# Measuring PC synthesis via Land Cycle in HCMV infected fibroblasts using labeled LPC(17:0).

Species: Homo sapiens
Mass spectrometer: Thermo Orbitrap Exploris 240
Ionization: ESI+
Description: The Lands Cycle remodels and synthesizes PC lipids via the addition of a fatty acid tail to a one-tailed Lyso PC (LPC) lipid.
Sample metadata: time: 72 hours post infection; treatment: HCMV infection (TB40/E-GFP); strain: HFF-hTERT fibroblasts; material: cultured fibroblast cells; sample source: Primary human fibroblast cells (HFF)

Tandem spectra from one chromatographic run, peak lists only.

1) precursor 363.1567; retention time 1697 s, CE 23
          mz       Height
    233.0558          328
    306.4023          154
    363.1567         1000

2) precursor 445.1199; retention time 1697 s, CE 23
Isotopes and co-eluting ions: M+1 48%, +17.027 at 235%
          mz       Height
    168.1032          829
    225.0417         1000
    311.7719          889
    359.0293          999
    385.8935          979

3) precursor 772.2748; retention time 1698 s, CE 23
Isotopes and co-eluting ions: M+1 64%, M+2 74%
          mz       Height
     88.9782         1000
    254.2986          875
    372.2278          868
    573.4642          875

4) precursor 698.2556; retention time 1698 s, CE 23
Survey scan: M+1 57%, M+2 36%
          mz       Height
     95.8942          885
    210.2069         1000
    369.3868          870
    689.3896          951

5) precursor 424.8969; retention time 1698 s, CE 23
          mz       Height
    121.8517         1000
    133.9767          751
    218.8893          897
    227.2238          823
    372.2574          815
    379.1499          899
    386.9713          865

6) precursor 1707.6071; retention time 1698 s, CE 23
          mz       Height
    203.4932          801
    295.6212          861
    295.9278          856
    456.1187          805
    607.2571          786
    630.2249         1000
    640.8027          709
    667.4282          827
    896.4904          958
   1097.4921          939
   1180.5354          866

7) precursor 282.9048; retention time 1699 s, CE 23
          mz       Height
     56.9962          977
    102.0316          801
    126.0893          740
    259.9523          818
    266.1066         1000

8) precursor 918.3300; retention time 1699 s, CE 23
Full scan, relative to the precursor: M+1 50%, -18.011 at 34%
          mz       Height
    179.7828          786
    226.9017          832
    412.7709          888
    493.8279          978
    504.6969          854
    700.4692         1000

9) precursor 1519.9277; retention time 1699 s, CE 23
          mz       Height
    172.1582          797
    182.8079          911
    183.8701          734
    217.7672          778
    483.9821          804
    659.6831          827
    672.1334          804
   1069.8206          828
   1166.6517         1000
   1261.2679          833
   1301.4393          923

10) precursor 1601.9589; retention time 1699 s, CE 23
          mz       Height
    513.4476          905
    611.2753          851
    641.8830         1000
    656.8640          916
    821.0321          992
   1532.0822          970

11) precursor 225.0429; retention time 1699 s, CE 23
          mz       Height
     84.0341          357
     95.0647          367
    225.0430         1000

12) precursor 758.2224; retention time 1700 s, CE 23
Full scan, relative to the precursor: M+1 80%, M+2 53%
          mz       Height
    119.1488           40
    149.0452           93
    167.0556           76
    194.7936           38
    202.0656           68
    204.2520           35
    221.0849          146
    225.0432          113
    235.9749           35
    239.0952          207
    239.1079           38
    239.3030           37
    281.0506          354
    295.1033           70
    299.0619         1000
    300.3589           36
    310.0114           34
    341.0182           81
    355.0699          467
    359.0290          364
    415.0363          373
    429.0887          596
    501.3223           43
    503.1072          581
    518.1661           37
    693.8752           36
    758.2230           61

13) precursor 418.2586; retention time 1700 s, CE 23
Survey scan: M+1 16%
          mz       Height
     66.9242          788
     90.9186          756
    192.9942          888
    264.9776         1000
    267.7507          786
    350.8944          928
    369.7482          802

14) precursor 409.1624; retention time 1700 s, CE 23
          mz       Height
    145.9074          299
    146.9601          324
    164.0385          265
    262.0457          341
    322.8815          309
    409.1614         1000

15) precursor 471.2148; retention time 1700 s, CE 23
          mz       Height
     51.9907          308
    147.9245          282
    459.6924          352
    471.2137         1000

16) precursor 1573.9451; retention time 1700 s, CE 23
          mz       Height
    199.0334          825
    228.3594          830
    335.0931          971
    386.8872          880
    688.8011          932
    799.3239          869
   1506.6978         1000

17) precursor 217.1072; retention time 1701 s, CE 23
          mz       Height
     82.0681          204
    155.0704          367
    217.1077         1000

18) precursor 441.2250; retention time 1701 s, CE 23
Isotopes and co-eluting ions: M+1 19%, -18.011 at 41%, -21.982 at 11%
          mz       Height
     58.0878           48
    111.1058           62
    186.7962           48
    441.2242         1000

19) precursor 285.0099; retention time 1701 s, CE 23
          mz       Height
     92.1037          813
    140.8140          965
    160.0604         1000

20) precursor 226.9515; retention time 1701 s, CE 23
          mz       Height
     57.1989          857
     61.6712          890
     72.2966          869
     77.7639          780
     79.1021          833
     80.4285          963
     88.3204          839
    118.5700         1000

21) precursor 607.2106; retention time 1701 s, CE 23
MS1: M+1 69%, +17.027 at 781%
          mz       Height
     74.0559          605
     79.9552          664
     88.9780         1000
     89.1054          677
    107.0211          655
    113.1126          618
    228.9318          709
    338.6837          666
    450.6519          654
    455.8384          628
    477.1352          645
    508.8687          629

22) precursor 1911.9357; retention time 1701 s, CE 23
          mz       Height
    230.9608          839
    231.5350          833
    546.1673          954
    824.0001         1000

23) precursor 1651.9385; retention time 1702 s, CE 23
          mz       Height
    177.2273          496
    186.8194          477
    202.0888         1000
    206.4145          566
    255.3221          557
    428.1491          626
    485.6833          530
   1035.7859          539
   1094.9998          511
   1535.7671          634
   1636.6763          651

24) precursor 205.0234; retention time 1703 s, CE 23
          mz       Height
     53.4160          101
     54.5289           93
     66.6738           94
    148.3698           98
    153.3809           93
    205.0231         1000

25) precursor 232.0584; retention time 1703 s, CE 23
          mz       Height
    127.0633          195
    129.9428          212
    136.9891          205
    186.0767          198
    199.8146          216
    202.0656          401
    232.0582         1000

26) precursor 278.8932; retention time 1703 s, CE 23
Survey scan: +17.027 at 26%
          mz       Height
     60.9700         1000
    106.9198          956
    108.9901          900

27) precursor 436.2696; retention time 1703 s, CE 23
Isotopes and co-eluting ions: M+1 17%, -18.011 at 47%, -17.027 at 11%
          mz       Height
    118.1378          761
    152.0508         1000
    157.1661          914
    250.1564          967
    269.9689          894
    398.2843          938

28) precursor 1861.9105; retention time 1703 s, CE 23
          mz       Height
    161.6035          794
    294.8578          739
    834.9067          831
    937.8575          763
   1352.2324          842
   1441.2456          763
   1582.3647         1000
   1667.9379          851

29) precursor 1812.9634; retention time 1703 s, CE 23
          mz       Height
    154.8812          736
    179.9953          815
    184.4503          930
    213.4241          801
    236.1459          718
    292.4646         1000
    393.1666          845
    426.8889          897
    580.5809          835
   1712.5723          914

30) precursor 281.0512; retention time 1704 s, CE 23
          mz       Height
     82.0692          487
     89.0444          490
    238.7921          553
    281.0516         1000

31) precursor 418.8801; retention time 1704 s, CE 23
          mz       Height
     65.1508         1000
     67.6457          826
    104.7991          840
    119.0893          977
    146.4740          802
    159.3868          942

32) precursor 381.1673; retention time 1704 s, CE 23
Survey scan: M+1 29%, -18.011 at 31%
          mz       Height
     72.9718           62
    127.0753           62
    308.6857           61
    320.6985           72
    359.6679           66
    381.1674         1000

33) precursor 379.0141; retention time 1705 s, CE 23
          mz       Height
     54.7429          860
     60.7134          809
    147.4272         1000
    171.4532          912
    202.5698          837
    260.9835          998
    295.1325          942

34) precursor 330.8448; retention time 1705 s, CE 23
          mz       Height
     52.8160          930
     56.3655          965
     87.7431          881
     97.5296          857
    100.1630          920
    116.3813          922
    124.9825          977
    277.6345          979
    316.3591         1000

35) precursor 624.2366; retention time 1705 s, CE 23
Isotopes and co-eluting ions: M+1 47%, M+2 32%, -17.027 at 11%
          mz       Height
     65.8278          913
     69.6362          898
     76.4232          993
     95.8285          939
     97.2324          990
    104.7676          800
    132.5260          967
    140.0215          937
    147.7443          859
    239.0951         1000

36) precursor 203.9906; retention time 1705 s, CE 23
          mz       Height
     53.9773          143
     69.0358          124
    109.8871          144
    192.0886          133
    203.9910         1000

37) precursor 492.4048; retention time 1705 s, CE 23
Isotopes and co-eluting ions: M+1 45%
          mz       Height
     67.9379          842
    113.1256          969
    169.1420         1000
    477.9159          921

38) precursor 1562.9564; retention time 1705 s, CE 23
          mz       Height
    165.9270         1000
    246.8768          901
    930.2649          956

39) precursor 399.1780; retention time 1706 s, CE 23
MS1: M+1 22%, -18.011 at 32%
          mz       Height
     56.3954           21
     58.2805           23
     61.1137           24
     65.9416           22
     70.1616           21
    115.3384           20
    128.4388           22
    207.6611           24
    399.1777         1000

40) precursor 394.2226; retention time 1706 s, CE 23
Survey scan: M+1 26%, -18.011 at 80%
          mz       Height
     53.0065          945
     66.9768          975
    147.0876          890
    196.9442          895
    198.2186         1000
